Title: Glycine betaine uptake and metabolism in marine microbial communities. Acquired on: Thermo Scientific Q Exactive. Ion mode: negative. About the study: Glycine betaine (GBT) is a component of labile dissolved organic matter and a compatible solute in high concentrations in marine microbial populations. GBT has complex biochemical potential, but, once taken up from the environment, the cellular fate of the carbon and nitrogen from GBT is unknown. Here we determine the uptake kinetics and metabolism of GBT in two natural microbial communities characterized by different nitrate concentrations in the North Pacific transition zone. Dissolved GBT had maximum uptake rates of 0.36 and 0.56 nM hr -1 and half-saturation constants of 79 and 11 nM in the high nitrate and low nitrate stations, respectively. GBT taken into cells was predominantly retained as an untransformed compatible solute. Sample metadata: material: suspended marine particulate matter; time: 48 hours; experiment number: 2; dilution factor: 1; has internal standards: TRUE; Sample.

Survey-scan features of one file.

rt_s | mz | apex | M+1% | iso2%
805 | 162.066 | 4.3e5 | - | -
805 | 177.077 | 3.6e5 | - | -
805 | 172.062 | 3.3e5 | - | -
805 | 146.071 | 2.9e5 | - | -
805 | 144.056 | 2.7e5 | - | -
805 | 198.078 | 2.4e5 | - | -
805 | 187.062 | 2.2e5 | - | -
805 | 173.046 | 2.0e5 | - | -
805 | 190.073 | 2.0e5 | - | -
805 | 200.094 | 1.7e5 | - | -
805 | 100.039 | 1.4e5 | - | -
805 | 96.056 | 1.3e5 | - | -
807 | 129.091 | 1.8e5 | - | -
807 | 101.023 | 1.6e5 | - | -
808 | 60.982 | 8.9e5 | - | -
808 | 116.933 | 1.1e5 | - | -
809 | 214.933 | 1.5e5 | - | -
810 | 85.028 | 1.3e5 | - | -
811 | 80.011 | 2.1e5 | - | -
814 | 60.975 | 1.5e5 | - | -
815 | 129.091 | 1.6e5 | - | -
816 | 87.008 | 2.4e5 | - | -
816 | 367.036 | 2.4e5 | - | -
817 | 176.932 | 2.3e5 | - | -
817 | 63.999 | 1.8e5 | - | -
817 | 100.039 | 1.4e5 | - | -
818 | 92.049 | 1.7e5 | - | -
818 | 72.008 | 1.7e5 | - | -
819 | 123.901 | 3.0e5 | - | -
819 | 101.023 | 1.2e5 | - | -
819 | 88.003 | 1.2e5 | - | -
819 | 135.030 | 1.1e5 | - | -
819 | 68.013 | 7.4e5 | - | -
819 | 122.035 | 6.9e5 | - | -
819 | 136.051 | 5.3e5 | - | -
819 | 95.024 | 5.1e5 | - | -
819 | 159.067 | 4.7e5 | - | -
819 | 150.066 | 4.4e5 | - | -
819 | 189.078 | 3.8e5 | - | -
819 | 175.062 | 3.5e5 | - | -
819 | 162.066 | 3.1e5 | - | -
819 | 173.082 | 2.5e5 | - | -
820 | 238.879 | 1.2e5 | - | -
821 | 210.059 | 2.1e5 | - | -
822 | 148.051 | 7.6e5 | - | -
822 | 82.029 | 6.8e5 | - | -
822 | 108.019 | 5.3e5 | - | -
822 | 93.008 | 4.8e5 | - | -
822 | 99.019 | 4.3e5 | - | -
822 | 124.051 | 3.3e5 | - | -
822 | 142.972 | 3.1e5 | - | -
822 | 149.046 | 2.1e5 | - | -
822 | 125.035 | 1.6e5 | - | -
823 | 171.138 | 1.3e5 | - | -
824 | 560.875 | 1.5e5 | - | -
825 | 120.056 | 6.0e5 | - | -
825 | 118.040 | 5.5e5 | - | -
825 | 105.045 | 4.6e5 | - | -
825 | 186.078 | 3.7e5 | - | -
825 | 161.046 | 1.8e5 | - | -
826 | 131.035 | 6.5e5 | - | -
826 | 157.051 | 4.8e5 | - | -
826 | 90.009 | 3.9e5 | - | -
826 | 133.040 | 2.1e5 | - | -
826 | 146.071 | 1.9e5 | - | -
827 | 74.023 | 3.1e5 | - | -
827 | 96.713 | 1.8e5 | - | -
827 | 214.080 | 1.6e5 | - | -
829 | 101.060 | 3.3e5 | - | -
831 | 292.895 | 8.9e5 | - | -
831 | 314.877 | 6.3e5 | - | -
831 | 174.937 | 5.4e5 | - | -
831 | 227.884 | 4.1e5 | - | -
831 | 81.952 | 3.0e5 | - | -
831 | 138.019 | 1.8e5 | - | -
832 | 60.870 | 9.2e5 | - | -
832 | 198.918 | 4.1e5 | - | -
832 | 232.874 | 5.5e5 | - | -
832 | 93.033 | 4.5e5 | - | -
832 | 198.927 | 3.2e5 | - | -
832 | 95.951 | 3.0e5 | - | -
832 | 218.894 | 2.8e5 | - | -
832 | 390.862 | 2.4e5 | - | -
833 | 96.888 | 2.7e5 | - | -
833 | 97.029 | 2.5e5 | - | -
834 | 213.073 | 2.6e5 | - | -
834 | 87.019 | 2.6e5 | - | -
835 | 316.861 | 8.3e5 | - | -
836 | 218.905 | 3.8e5 | - | -
836 | 100.959 | 3.2e5 | - | -
837 | 84.008 | 3.1e5 | - | -
838 | 61.002 | 6.7e5 | - | -
838 | 61.027 | 3.3e5 | - | -
838 | 88.003 | 3.2e5 | - | -
839 | 137.940 | 3.3e5 | - | -
840 | 61.017 | 6.6e5 | - | -
840 | 117.018 | 2.3e5 | - | -
840 | 171.138 | 1.8e5 | - | -
841 | 148.051 | 9.2e5 | - | -
841 | 92.024 | 8.7e5 | - | -
841 | 122.035 | 7.3e5 | - | -
841 | 118.040 | 6.7e5 | - | -
841 | 130.040 | 6.6e5 | - | -
841 | 163.062 | 6.4e5 | - | -
841 | 90.009 | 6.4e5 | - | -
841 | 121.051 | 5.1e5 | - | -
841 | 176.997 | 4.4e5 | - | -
841 | 133.051 | 3.2e5 | - | -
841 | 114.935 | 2.3e5 | - | -
841 | 177.077 | 2.2e5 | - | -
842 | 152.917 | 8.1e5 | - | -
844 | 138.937 | 2.6e5 | - | -
847 | 138.019 | 2.2e5 | - | -
847 | 115.039 | 1.9e5 | - | -
847 | 196.885 | 1.7e5 | - | -
848 | 103.998 | 2.7e5 | - | -
848 | 61.009 | 1.5e5 | - | -
849 | 336.859 | 1.9e5 | - | -
849 | 105.935 | 1.6e5 | - | -
852 | 191.019 | 4.1e5 | - | -
852 | 111.055 | 3.8e5 | - | -
852 | 92.049 | 1.8e5 | - | -
853 | 96.969 | 3.0e5 | - | -
853 | 339.904 | 2.2e5 | - | -
853 | 176.932 | 1.5e5 | - | -
854 | 100.003 | 1.2e5 | - | -
854 | 113.034 | 1.5e5 | - | -
854 | 72.992 | 1.2e5 | - | -
855 | 65.997 | 2.5e5 | - | -
855 | 61.037 | 1.7e5 | - | -
855 | 129.091 | 1.4e5 | - | -
857 | 166.053 | 1.9e5 | - | -
858 | 61.027 | 3.0e5 | - | -
858 | 101.023 | 1.7e5 | - | -
859 | 60.870 | 8.7e5 | - | -
859 | 148.051 | 6.3e5 | - | -
859 | 150.066 | 4.0e5 | - | -
859 | 186.078 | 3.6e5 | - | -
859 | 190.073 | 2.4e5 | - | -
859 | 96.056 | 2.1e5 | - | -
860 | 171.067 | 7.9e5 | - | -
860 | 131.035 | 7.9e5 | - | -
860 | 105.045 | 7.5e5 | - | -
860 | 118.040 | 6.8e5 | - | -
860 | 61.001 | 6.7e5 | - | -
860 | 90.009 | 5.6e5 | - | -
860 | 162.066 | 3.6e5 | - | -
860 | 172.062 | 3.1e5 | - | -
860 | 146.071 | 2.7e5 | - | -
860 | 201.078 | 2.2e5 | - | -
860 | 125.035 | 2.1e5 | - | -
860 | 160.051 | 2.0e5 | - | -
860 | 210.078 | 1.8e5 | - | -
860 | 89.013 | 1.8e5 | - | -
860 | 228.089 | 1.6e5 | - | -
860 | 164.046 | 1.2e5 | - | -
861 | 80.916 | 1.0e5 | - | -
862 | 61.017 | 7.7e5 | - | -
863 | 108.019 | 5.5e5 | - | -
863 | 61.017 | 5.0e5 | - | -
863 | 138.066 | 3.1e5 | - | -
863 | 61.998 | 2.1e5 | - | -
863 | 146.035 | 1.8e5 | - | -
863 | 112.998 | 1.4e5 | - | -
864 | 60.978 | 2.3e5 | - | -
864 | 61.027 | 2.1e5 | - | -
864 | 189.040 | 1.1e5 | - | -
867 | 122.035 | 9.2e5 | - | -
867 | 68.013 | 9.0e5 | - | -
867 | 163.062 | 8.5e5 | - | -
867 | 82.040 | 7.5e5 | - | -
867 | 82.029 | 6.8e5 | - | -
867 | 159.067 | 6.2e5 | - | -
867 | 108.019 | 6.2e5 | - | -
867 | 150.066 | 6.0e5 | - | -
867 | 157.051 | 5.9e5 | - | -
867 | 175.062 | 5.9e5 | - | -
867 | 110.035 | 5.6e5 | - | -
867 | 107.024 | 5.5e5 | - | -
867 | 95.024 | 5.4e5 | - | -
867 | 65.997 | 4.9e5 | - | -
867 | 93.008 | 4.6e5 | - | -
867 | 124.051 | 4.2e5 | - | -
867 | 144.056 | 4.0e5 | - | -
867 | 202.073 | 3.6e5 | - | -
867 | 173.082 | 3.5e5 | - | -
867 | 161.046 | 2.9e5 | - | -
867 | 116.024 | 2.9e5 | - | -
867 | 67.029 | 2.8e5 | - | -
867 | 137.035 | 2.5e5 | - | -
867 | 111.019 | 2.5e5 | - | -
867 | 184.062 | 2.4e5 | - | -
867 | 96.008 | 2.3e5 | - | -
867 | 161.082 | 2.0e5 | - | -
867 | 150.030 | 1.5e5 | - | -
868 | 61.009 | 1.6e5 | - | -
869 | 60.973 | 1.6e5 | - | -
870 | 98.966 | 1.5e5 | - | -
870 | 175.024 | 1.4e5 | - | -
870 | 188.954 | 1.4e5 | - | -
